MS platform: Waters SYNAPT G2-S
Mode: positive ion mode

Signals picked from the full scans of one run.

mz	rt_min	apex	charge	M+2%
419.779	22.74	3.0e2	-	-
114.970	22.74	2.9e2	-	-
216.943	22.74	2.8e2	-	-
165.922	22.74	2.7e2	-	-
317.819	22.74	2.3e2	-	-
252.900	22.74	2.3e2	-	-
303.884	22.74	2.1e2	-	-
362.816	22.74	2.1e2	-	-
230.956	22.74	1.7e2	-	-
194.936	22.82	4.9e2	-	-
399.794	22.82	3.6e2	-	-
318.849	22.82	3.6e2	-	-
186.921	22.82	3.2e2	-	-
224.129	22.82	3.0e2	-	-
355.805	22.82	2.9e2	-	-
357.808	22.82	2.4e2	-	-
369.826	22.88	6.6e2	-	-
324.833	22.88	5.7e2	-	-
270.916	22.88	3.6e2	-	-
232.888	22.88	3.2e2	-	-
401.808	22.88	3.2e2	-	-
403.802	22.88	3.0e2	-	-
412.764	22.88	2.7e2	-	-
323.832	22.88	2.5e2	-	-
210.934	22.88	2.4e2	-	-
149.927	22.88	2.2e2	-	-
480.786	22.88	1.9e2	-	-
339.827	22.94	4.8e2	-	-
235.873	22.94	4.1e2	-	-
363.817	22.94	3.4e2	-	-
424.792	22.94	3.2e2	-	-
248.881	22.94	2.6e2	-	-
201.865	22.94	2.3e2	-	-
312.864	22.94	1.9e2	-	-
296.840	22.94	1.8e2	-	-
337.861	23.02	5.1e2	-	-
386.845	23.02	4.7e2	-	-
140.968	23.02	3.8e2	-	-
270.903	23.02	3.7e2	-	-
283.885	23.02	3.4e2	-	-
